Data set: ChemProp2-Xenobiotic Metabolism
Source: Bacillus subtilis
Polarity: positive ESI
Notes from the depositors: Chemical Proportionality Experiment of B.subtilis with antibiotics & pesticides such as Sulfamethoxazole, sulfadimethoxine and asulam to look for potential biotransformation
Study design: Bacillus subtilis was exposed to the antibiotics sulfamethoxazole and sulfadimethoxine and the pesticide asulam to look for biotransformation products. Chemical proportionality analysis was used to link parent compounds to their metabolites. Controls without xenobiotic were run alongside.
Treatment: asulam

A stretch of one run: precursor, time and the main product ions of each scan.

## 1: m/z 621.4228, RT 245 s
mz_array: [74.0970, 147.1857, 183.1623, 185.1593, 621.4183]
intensity_array: [1000, 91, 516, 124, 238]

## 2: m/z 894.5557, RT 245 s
mz_array: [74.0971, 147.1857, 183.1623, 185.1594, 218.0083, 292.2277, 294.2248, 401.2942, 403.2923, 405.2872]
intensity_array: [867, 174, 1000, 335, 59, 63, 44, 156, 248, 51]

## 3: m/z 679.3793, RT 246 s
mz_array: [74.0971, 96.0788, 132.0551, 134.0523, 147.1857, 183.1625, 185.1588, 205.1442, 207.1404, 220.8338, 241.1212, 243.1180, 350.1876, 352.1837]
intensity_array: [659, 73, 1000, 187, 61, 267, 79, 157, 37, 95, 143, 55, 52, 71]

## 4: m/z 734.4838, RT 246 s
mz_array: [74.0970, 147.1857, 183.1624, 184.1660, 185.1593]
intensity_array: [1000, 147, 523, 33, 466]

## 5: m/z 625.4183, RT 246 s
mz_array: [74.0971, 147.1857, 183.1625, 185.1593, 217.9916]
intensity_array: [1000, 93, 216, 381, 87]

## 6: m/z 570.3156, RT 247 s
mz_array: [74.0971, 96.0787, 114.9663, 132.0553, 134.0523, 183.1624, 185.1587, 205.1447, 221.0612, 241.1209, 303.3375, 429.4313]
intensity_array: [735, 127, 37, 1000, 203, 98, 39, 96, 36, 48, 133, 36]

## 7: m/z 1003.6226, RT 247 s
mz_array: [74.0971, 80.0660, 89.9090, 147.1851, 183.1625, 185.1593, 262.7525, 292.2261, 303.3234, 401.2948, 403.2893, 405.2841, 727.3730]
intensity_array: [577, 44, 39, 147, 1000, 211, 36, 105, 92, 307, 363, 57, 40]

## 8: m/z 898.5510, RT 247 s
mz_array: [64.0615, 74.0971, 147.1855, 183.1625, 185.1593, 203.9167, 238.8281, 294.2251, 303.3438, 403.2913, 405.2869, 632.5297, 653.6527]
intensity_array: [58, 1000, 265, 724, 795, 63, 63, 85, 162, 218, 173, 66, 62]

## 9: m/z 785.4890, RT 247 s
mz_array: [74.0970, 78.0596, 147.1852, 183.1624, 185.1593, 213.1719, 292.2268, 294.2264, 401.2915, 403.2917, 712.7051]
intensity_array: [1000, 37, 196, 826, 323, 40, 52, 63, 68, 84, 41]

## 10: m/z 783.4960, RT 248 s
mz_array: [74.0971, 100.9815, 147.1855, 183.1624, 185.1593, 292.2274, 303.3256, 401.2962, 403.2890, 751.0151]
intensity_array: [856, 32, 141, 1000, 163, 60, 57, 81, 66, 36]

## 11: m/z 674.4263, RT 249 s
mz_array: [74.0971, 147.1855, 183.1623, 185.1592]
intensity_array: [1000, 103, 710, 149]

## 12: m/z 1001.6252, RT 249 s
mz_array: [74.0970, 106.9804, 147.1851, 183.1622, 185.1592, 248.8039, 292.2286, 303.3413, 401.2943, 403.2896, 438.9561, 483.4229]
intensity_array: [506, 49, 162, 1000, 153, 51, 81, 65, 408, 161, 48, 51]

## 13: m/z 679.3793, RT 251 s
mz_array: [74.0971, 96.0787, 132.0552, 134.0521, 183.1623, 185.1585, 205.1442, 241.1208, 243.1163, 285.8835, 350.1854, 352.1831]
intensity_array: [660, 81, 1000, 188, 203, 67, 148, 148, 60, 33, 86, 60]

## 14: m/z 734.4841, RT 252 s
mz_array: [74.0971, 147.1858, 183.1624, 185.1593, 294.2238]
intensity_array: [1000, 113, 511, 475, 35]

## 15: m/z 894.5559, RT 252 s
mz_array: [74.0971, 147.1856, 183.1624, 185.1593, 217.2453, 217.2708, 292.2270, 294.2256, 401.2942, 403.2910, 405.2865]
intensity_array: [856, 180, 1000, 347, 100, 30, 69, 66, 127, 265, 45]

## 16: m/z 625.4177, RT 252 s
mz_array: [74.0971, 147.1860, 183.1625, 185.1592]
intensity_array: [1000, 107, 291, 386]

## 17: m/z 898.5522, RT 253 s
mz_array: [74.0971, 147.1856, 183.1625, 185.1592, 191.1183, 220.1729, 303.3312, 403.2885, 405.2873, 486.8029, 749.9800]
intensity_array: [1000, 190, 635, 673, 50, 172, 57, 170, 206, 49, 55]

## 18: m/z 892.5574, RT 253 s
mz_array: [74.0971, 147.1857, 183.1624, 185.1592, 292.2273, 401.2941, 403.2907]
intensity_array: [687, 139, 1000, 146, 91, 239, 152]

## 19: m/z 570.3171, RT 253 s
mz_array: [74.0971, 96.0788, 132.0552, 134.0521, 147.1854, 183.1626, 205.1440, 225.9607, 241.1223, 525.4902]
intensity_array: [736, 113, 1000, 195, 36, 93, 121, 36, 79, 40]

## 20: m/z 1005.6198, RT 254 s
mz_array: [74.0970, 89.0474, 147.1846, 169.0351, 183.1624, 185.1595, 235.1664, 279.2820, 292.2274, 338.0566, 360.1194, 401.2925, 403.2908, 405.2885, 447.8914, 504.7439]
intensity_array: [576, 69, 164, 55, 1000, 431, 66, 62, 62, 60, 60, 173, 461, 137, 62, 63]

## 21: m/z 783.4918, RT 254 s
mz_array: [74.0971, 110.9326, 147.1853, 183.1624, 185.1596, 292.2262, 303.3209, 401.2919, 403.2912, 760.9846]
intensity_array: [842, 32, 130, 1000, 156, 62, 53, 92, 98, 32]

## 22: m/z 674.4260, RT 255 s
mz_array: [74.0971, 117.0921, 147.1857, 183.1626, 185.1595, 292.2293, 303.3401]
intensity_array: [1000, 33, 157, 729, 161, 40, 73]

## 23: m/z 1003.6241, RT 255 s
mz_array: [74.0970, 84.8658, 109.9451, 147.1850, 183.1624, 185.1589, 199.7786, 292.2267, 303.3229, 332.7206, 401.2941, 403.2898, 405.2922, 458.2838]
intensity_array: [563, 32, 38, 123, 1000, 275, 37, 51, 56, 31, 236, 322, 55, 36]

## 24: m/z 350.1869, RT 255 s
mz_array: [74.0971, 96.0785, 105.0703, 132.0553, 246.1282, 333.3621, 350.1906]
intensity_array: [328, 44, 769, 234, 80, 26, 1000]

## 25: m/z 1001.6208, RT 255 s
mz_array: [74.0971, 147.1857, 183.1623, 185.1598, 256.7260, 292.2275, 401.2945, 403.2902, 701.7603]
intensity_array: [484, 172, 1000, 119, 46, 105, 491, 170, 45]

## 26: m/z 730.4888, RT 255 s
mz_array: [74.0971, 147.1856, 183.1624, 185.1593, 292.2281]
intensity_array: [1000, 139, 876, 171, 51]

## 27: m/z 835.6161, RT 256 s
mz_array: [74.0971, 183.1623, 233.2815, 288.2896]
intensity_array: [357, 147, 58, 1000]

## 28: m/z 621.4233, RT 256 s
mz_array: [74.0970, 147.1857, 183.1623, 185.1592]
intensity_array: [1000, 95, 494, 119]

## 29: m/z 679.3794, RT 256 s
mz_array: [74.0970, 96.0785, 132.0551, 134.0519, 147.1855, 183.1621, 185.1591, 205.1442, 241.1211, 243.1177, 303.3291, 350.1855, 352.1827]
intensity_array: [566, 75, 1000, 182, 44, 226, 55, 152, 126, 45, 52, 76, 78]

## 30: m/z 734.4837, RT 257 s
mz_array: [74.0971, 75.1002, 147.1858, 183.1624, 184.1654, 185.1594, 294.2254]
intensity_array: [1000, 31, 157, 512, 36, 512, 47]
